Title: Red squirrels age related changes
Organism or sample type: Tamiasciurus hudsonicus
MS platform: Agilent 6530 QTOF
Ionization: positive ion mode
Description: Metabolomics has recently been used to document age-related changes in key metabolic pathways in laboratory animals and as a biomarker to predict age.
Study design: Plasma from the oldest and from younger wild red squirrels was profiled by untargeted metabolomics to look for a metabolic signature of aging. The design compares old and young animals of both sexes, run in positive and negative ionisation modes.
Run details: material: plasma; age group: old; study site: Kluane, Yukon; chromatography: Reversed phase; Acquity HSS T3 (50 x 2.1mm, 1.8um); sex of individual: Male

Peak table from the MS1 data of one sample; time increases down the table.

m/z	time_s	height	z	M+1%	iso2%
289.143	1099	1.5e4	1	19	-
149.060	1099	5.1e3	-	-	-
235.134	1100	1.1e4	1	18	-
338.108	1100	7.0e3	1	13	-
317.211	1100	4.0e3	-	-	-
319.227	1100	3.9e3	-	-	-
301.216	1101	1.1e4	1	23	-
199.169	1101	4.4e3	-	-	-
111.117	1101	4.2e3	-	-	-
333.241	1101	7.4e3	1	25	-
335.221	1101	7.2e3	1	29	-
351.213	1102	4.2e3	1	25	-
295.226	1102	4.4e3	1	28	-
277.210	1102	3.5e3	-	-	-
418.262	1102	3.2e3	-	-	-
497.346	1102	3.0e3	-	-	-
519.328	1103	3.1e3	1	45	-
647.191	1104	3.3e3	-	-	-
952.405	1104	3.0e3	1	59	30
700.134	1105	7.0e3	1	57	22
348.081	1105	6.0e3	2	47	-
638.165	1105	5.2e3	1	51	17
716.102	1105	3.0e3	1	43	-
638.159	1105	6.1e3	1	44	15
682.167	1105	5.9e3	1	50	-
382.295	1105	4.1e3	1	24	-
654.148	1105	3.8e3	1	33	18
348.581	1105	3.1e3	-	-	-
661.175	1106	4.9e3	1	49	22
627.167	1106	2.9e3	2	88	-
651.146	1107	1.7e4	1	50	44
934.392	1107	4.2e3	1	63	-
892.796	1107	3.9e3	2	109	-
884.813	1107	7.6e3	2	114	-
585.211	1107	6.5e3	2	74	-
501.292	1109	5.5e3	1	24	-
550.313	1111	6.9e3	1	34	-
570.219	1111	1.6e4	1	35	-
569.213	1111	1.0e4	-	-	-
884.301	1111	7.6e3	-	-	-
535.293	1111	6.5e3	-	-	-
572.228	1111	5.5e3	1	37	-
651.368	1111	3.6e3	-	-	-
535.773	1111	3.4e3	2	82	-
593.367	1111	2.9e3	1	46	-
269.130	1112	6.2e3	-	-	-
237.150	1112	4.0e3	-	-	-
477.300	1112	3.8e3	1	27	-
669.180	1112	6.7e3	1	48	44
560.264	1113	1.1e4	1	38	-
950.390	1113	7.8e3	1	64	-
317.212	1114	7.0e3	1	27	-
285.104	1114	5.4e3	1	22	-
254.084	1114	4.2e3	1	21	-
331.230	1114	3.3e3	-	-	-
557.254	1114	3.3e3	-	-	-
271.206	1114	3.0e3	1	30	-
201.164	1114	3.0e3	-	-	-
357.204	1114	1.7e4	1	22	-
295.113	1114	4.1e3	-	-	-
238.112	1114	4.1e3	-	-	-
771.409	1115	3.9e3	1	52	22
404.301	1115	7.6e3	1	28	-
460.270	1115	5.6e3	1	33	-
716.420	1116	1.6e4	1	52	18
285.190	1116	5.6e3	1	20	-
851.398	1116	4.6e3	-	-	-
446.254	1116	4.0e3	1	39	-
337.208	1117	4.9e3	-	-	-
335.221	1120	1.1e4	1	24	-
301.217	1120	5.3e3	-	-	-
295.227	1120	4.8e3	-	-	-
319.226	1120	3.0e3	-	-	-
456.334	1121	1.4e4	1	31	-
239.163	1121	4.8e3	-	-	-
199.169	1121	4.4e3	1	22	-
337.236	1122	7.7e3	1	24	-
279.229	1122	3.8e3	-	-	-
530.276	1122	3.3e3	-	-	-
552.258	1123	1.1e4	1	34	-
343.225	1124	5.0e3	-	-	-
357.193	1125	4.5e3	1	20	-
492.274	1126	9.9e3	1	35	-
215.165	1126	8.1e3	1	17	-
155.143	1127	1.2e4	1	15	-
470.290	1127	9.0e3	1	30	-
469.284	1127	8.4e3	-	-	-
697.304	1127	6.0e3	-	-	-
371.220	1129	3.2e3	-	-	-
251.166	1130	3.8e3	-	-	-
291.163	1130	3.7e3	-	-	-
296.222	1130	3.2e3	-	-	-
367.246	1131	8.8e3	-	-	-
311.222	1131	3.7e3	-	-	-
351.216	1132	8.8e3	-	-	-
357.204	1133	1.0e4	1	24	13
317.212	1134	3.9e3	1	25	-
198.185	1134	1.5e4	1	15	-
220.167	1134	8.3e3	-	-	-
313.237	1135	3.9e3	-	-	-
243.136	1136	1.3e4	1	19	-
221.155	1136	4.5e3	-	-	-
295.227	1136	3.7e3	-	-	-
113.964	1139	3.9e3	-	-	-
158.010	1139	3.1e3	-	-	-
580.371	1141	8.1e3	1	39	-
323.220	1141	3.4e3	-	-	-
244.228	1141	1.5e4	1	19	-
151.148	1141	6.6e3	1	19	-
265.171	1141	6.2e3	-	-	-
153.592	1141	6.2e3	-	-	-
83.087	1141	6.1e3	1	7	-
109.102	1141	5.5e3	1	13	-
107.086	1141	4.0e3	-	-	-
167.143	1141	3.1e3	-	-	-
311.157	1142	1.4e4	1	19	-
144.586	1142	1.1e4	-	-	-
121.101	1142	8.7e3	1	15	-
246.176	1142	6.8e3	2	30	-
149.133	1142	5.8e3	1	17	-
95.086	1142	7.7e3	1	9	-
97.990	1142	4.3e3	-	-	-
519.329	1145	1.0e4	1	33	9
479.336	1145	8.9e3	1	30	-
317.210	1147	5.5e3	1	24	-
341.061	1147	3.6e3	1	24	-
328.231	1148	7.8e3	1	32	-
96.962	1149	3.2e3	-	-	-
343.225	1150	1.2e4	1	26	9
316.321	1150	5.5e3	1	30	-
370.296	1151	1.7e4	1	22	13
303.231	1151	3.3e3	-	-	-
158.998	1151	1.1e4	-	-	-
394.295	1151	4.1e3	-	-	-
408.311	1152	6.3e3	1	27	-
344.299	1152	2.9e3	-	-	-
243.137	1153	1.5e4	1	17	-
221.154	1153	4.9e3	1	20	-
357.205	1154	1.3e4	1	23	-
413.268	1154	5.4e3	1	28	-
391.285	1154	3.9e3	1	32	-
630.193	1155	7.4e3	1	54	15
186.984	1155	3.2e3	-	-	-
244.228	1157	1.7e4	1	18	-
95.086	1157	8.2e3	1	11	-
353.231	1157	8.0e3	1	21	-
246.176	1157	6.2e3	2	39	-
83.086	1157	5.9e3	1	9	-
107.086	1157	4.3e3	1	12	-
311.155	1157	1.4e4	1	22	-
144.586	1157	1.2e4	-	-	-
121.100	1157	8.6e3	-	-	-
151.148	1157	6.3e3	1	16	-
153.591	1157	6.2e3	2	26	-
149.133	1157	5.5e3	-	-	-
109.102	1157	5.5e3	1	11	-
295.223	1157	4.7e3	-	-	-
97.989	1157	4.2e3	-	-	-
174.104	1157	3.0e3	-	-	-
297.216	1160	2.9e3	-	-	-
233.190	1161	6.3e3	1	17	-
337.235	1161	5.6e3	1	28	-
281.174	1162	8.7e3	1	16	-
241.182	1162	3.8e3	-	-	-
299.164	1163	8.8e3	1	23	-
335.231	1163	4.8e3	-	-	-
304.232	1163	4.1e3	-	-	-
265.181	1163	3.2e3	-	-	-
142.964	1165	4.3e3	-	-	-
325.234	1165	2.9e3	-	-	-
265.179	1166	6.4e3	1	16	-
400.306	1166	3.9e3	-	-	-
253.184	1166	3.5e3	-	-	-
139.966	1168	3.1e3	-	-	-
273.184	1168	4.3e3	1	21	-
363.246	1168	3.2e3	-	-	-
184.987	1169	8.6e3	-	-	-
97.969	1170	5.9e3	-	-	-
357.206	1170	5.8e3	1	29	-
140.994	1170	3.5e3	-	-	-
343.225	1170	3.1e3	1	26	-
186.984	1171	3.5e3	-	-	-
235.167	1172	3.5e3	-	-	-
372.311	1173	4.7e3	-	-	-
142.968	1173	4.4e3	-	-	-
128.988	1174	6.8e3	-	-	-
359.219	1175	1.5e4	1	23	-
512.335	1175	6.5e3	1	33	8
421.195	1175	2.9e3	1	30	-
301.216	1176	1.3e4	1	22	-
317.213	1176	4.3e3	1	26	-
321.210	1176	3.2e3	-	-	-
319.226	1176	2.9e3	-	-	-
458.348	1177	5.9e3	1	30	-
239.166	1177	3.4e3	-	-	-
295.224	1177	3.3e3	-	-	-
303.159	1178	7.2e3	1	21	-
263.167	1178	3.0e3	-	-	-
536.335	1179	3.6e3	1	42	-
534.321	1180	4.9e3	1	37	-
371.211	1180	3.7e3	-	-	-
116.986	1181	5.0e3	-	-	-
391.247	1181	3.4e3	-	-	-
565.305	1181	6.0e3	1	37	-
689.494	1182	6.7e3	-	-	-
983.677	1182	5.5e3	1	63	26
311.219	1183	4.7e3	1	27	-
293.209	1183	4.4e3	1	22	-
606.342	1184	1.3e4	1	38	14
285.222	1184	9.5e3	1	23	-
892.002	1184	8.3e3	-	-	-
333.206	1184	7.7e3	-	-	-
301.217	1185	1.2e4	1	24	-
396.312	1185	5.9e3	-	-	-
331.190	1186	1.9e4	1	23	-
513.321	1186	4.7e3	1	36	-
291.196	1187	1.1e4	1	23	-
479.338	1187	4.3e3	1	38	-
501.318	1187	3.0e3	-	-	-
267.195	1188	1.1e4	1	18	-
227.201	1188	7.4e3	-	-	-
281.175	1188	5.0e3	-	-	-
315.233	1188	4.5e3	-	-	-
807.996	1188	4.5e3	-	-	-
435.201	1189	7.2e3	1	28	-
287.165	1189	5.7e3	-	-	-
341.222	1189	4.0e3	-	-	-
309.193	1189	3.6e3	-	-	-
852.852	1190	5.1e3	-	-	-
357.205	1191	1.5e4	1	23	-
317.213	1191	4.3e3	-	-	-
221.152	1191	3.9e3	-	-	-
235.170	1191	1.7e4	1	18	-
263.164	1192	7.4e3	-	-	-
261.147	1192	7.1e3	-	-	-
239.165	1192	3.7e3	-	-	-
333.209	1192	3.2e3	-	-	-
606.343	1193	1.6e4	1	36	12
534.320	1193	4.5e3	1	37	-
258.280	1194	7.3e3	1	17	-
140.994	1194	3.1e3	-	-	-
295.227	1195	3.6e3	-	-	-
365.232	1196	7.0e3	1	23	-
303.158	1196	3.0e3	-	-	-
139.966	1196	2.9e3	-	-	-
251.199	1197	5.6e3	-	-	-
291.193	1198	1.1e4	1	21	-
265.180	1198	5.1e3	-	-	-
185.153	1198	4.5e3	-	-	-
311.121	1198	4.6e3	-	-	-
264.128	1198	4.1e3	-	-	-
269.213	1198	3.5e3	-	-	-
280.101	1198	3.2e3	-	-	-
301.182	1199	8.6e3	-	-	-
296.224	1199	7.0e3	-	-	-
420.279	1199	6.5e3	-	-	-
536.336	1200	4.6e3	1	50	-
558.318	1200	4.1e3	1	44	-
252.129	1201	3.9e3	-	-	-
351.228	1201	3.7e3	-	-	-
612.292	1201	3.6e3	1	51	-
691.441	1201	3.2e3	1	57	-
961.701	1202	1.3e4	1	65	25
463.343	1202	8.2e3	-	-	-
622.305	1202	5.5e3	1	47	56
299.120	1202	4.6e3	-	-	-
597.333	1202	3.7e3	-	-	-
295.224	1202	3.5e3	-	-	-
691.450	1202	3.4e3	1	53	-
268.101	1202	3.2e3	-	-	-
367.239	1202	2.9e3	-	-	-
349.235	1202	2.9e3	-	-	-
606.335	1202	9.5e3	1	45	17
445.333	1202	7.9e3	1	41	-
526.412	1202	3.5e3	-	-	-
512.397	1202	3.1e3	-	-	-
581.288	1202	3.1e3	1	48	-
379.249	1202	3.0e3	-	-	-
339.251	1203	2.9e3	-	-	-
287.203	1203	4.6e3	-	-	-
309.191	1203	4.6e3	-	-	-
798.168	1204	4.2e3	-	-	-
372.312	1206	8.9e3	1	29	-
261.147	1206	7.3e3	1	16	-
289.181	1206	3.3e3	-	-	-
330.257	1207	9.1e3	-	-	-
239.166	1207	5.0e3	-	-	-
267.194	1208	9.0e3	-	-	-
227.200	1208	6.1e3	1	17	-
544.269	1208	5.1e3	1	29	-
522.287	1209	1.9e4	1	31	13
311.222	1209	1.4e4	1	24	-
293.211	1209	1.1e4	1	21	-
538.253	1209	9.0e3	1	34	17
554.224	1209	3.5e3	1	36	45
432.334	1211	7.1e3	1	41	-
129.055	1212	1.9e4	1	9	-
539.353	1212	3.7e3	-	-	-
147.066	1213	1.6e4	-	-	-
365.230	1213	1.1e4	1	22	-
399.182	1213	2.9e3	-	-	-
249.185	1213	1.1e4	1	20	-
221.153	1213	4.6e3	-	-	-
149.021	1213	3.4e3	-	-	-
365.138	1213	3.2e3	1	39	-
484.362	1213	2.9e3	-	-	-
301.142	1214	1.1e4	1	18	-
301.213	1214	7.0e3	1	23	-
357.276	1214	4.9e3	-	-	-
195.137	1214	3.2e3	-	-	-
295.227	1215	1.0e4	1	23	-
241.181	1215	9.4e3	1	21	-
359.223	1215	2.9e3	-	-	-
277.214	1215	4.3e3	1	22	-
291.196	1216	4.6e3	-	-	-
289.253	1216	4.1e3	1	29	-
495.259	1217	3.6e3	1	22	-
145.955	1217	4.1e3	-	-	-
288.253	1217	3.9e3	-	-	-
310.236	1218	4.6e3	-	-	-
345.239	1218	3.4e3	-	-	-
291.194	1219	5.6e3	1	24	-
251.200	1219	4.8e3	1	18	-
357.276	1220	3.8e3	1	35	-
99.970	1220	3.6e3	-	-	-
577.374	1221	8.1e3	1	37	-
415.282	1221	4.1e3	-	-	-
455.303	1221	2.9e3	-	-	-
635.378	1221	9.9e3	1	40	14
167.013	1221	5.5e3	-	-	-
142.965	1221	3.6e3	-	-	-
521.273	1222	4.8e3	-	-	-
425.233	1222	2.9e3	-	-	-
307.190	1222	7.0e3	1	23	-
261.147	1223	6.2e3	-	-	-
221.155	1223	4.8e3	-	-	-
239.165	1223	4.2e3	-	-	-
391.246	1224	7.0e3	1	26	-
689.402	1224	3.4e3	-	-	-
689.389	1224	2.9e3	-	-	-
369.227	1225	3.0e3	-	-	-
409.221	1225	1.4e4	1	22	-
244.227	1226	3.7e3	-	-	-
266.210	1226	2.9e3	-	-	-
365.230	1227	1.4e4	1	25	-
295.195	1227	5.9e3	-	-	-
343.226	1228	1.4e4	1	25	-
478.321	1228	4.6e3	1	43	-
235.167	1228	3.3e3	-	-	-
317.212	1228	6.3e3	-	-	-
503.335	1230	9.9e3	1	29	-
291.195	1230	6.5e3	1	19	-
413.268	1230	4.1e3	1	29	-
279.227	1230	3.5e3	-	-	-
297.242	1230	3.9e3	1	21	-
142.968	1230	3.4e3	-	-	-
428.210	1231	1.1e4	2	50	-
635.415	1231	8.7e3	1	43	13
381.261	1231	5.0e3	-	-	-
425.202	1231	5.0e3	1	21	-
828.471	1231	3.8e3	1	50	-
793.438	1231	3.0e3	1	60	30
205.195	1232	1.1e4	1	15	-
200.201	1232	5.2e3	1	17	-
186.983	1232	4.0e3	-	-	-
522.287	1232	5.1e3	1	37	-
416.265	1232	4.8e3	-	-	-
251.166	1233	9.3e3	1	18	-
500.306	1233	7.2e3	1	47	-
229.179	1233	3.4e3	-	-	-
179.141	1233	3.2e3	-	-	-
482.296	1233	3.0e3	1	51	-
140.993	1234	3.5e3	-	-	-
355.252	1235	3.0e3	-	-	-
143.961	1235	9.9e3	-	-	-
560.336	1235	6.8e3	1	34	-
529.350	1235	5.4e3	1	44	-
277.193	1235	3.2e3	-	-	-
347.254	1236	3.9e3	-	-	-
471.346	1236	3.1e3	1	34	-
457.369	1236	1.4e4	1	34	-
633.399	1236	7.1e3	1	38	-
475.378	1236	4.9e3	1	35	-
582.318	1236	4.0e3	1	41	-
753.379	1236	3.2e3	1	40	-
422.327	1237	8.3e3	1	33	-
455.335	1237	4.5e3	1	35	-
163.076	1237	4.4e3	-	-	-
513.355	1238	5.5e3	1	32	-
349.236	1238	6.1e3	-	-	-
267.194	1238	3.5e3	-	-	-
365.228	1239	1.2e4	1	25	-
360.224	1240	3.9e3	-	-	-
359.221	1241	1.5e4	1	25	-
319.227	1241	1.6e4	1	23	-
339.200	1242	1.1e4	1	22	10
355.226	1242	4.1e3	-	-	-
317.212	1242	1.8e4	1	23	-
398.327	1242	8.8e3	1	34	-
357.277	1242	5.6e3	-	-	-
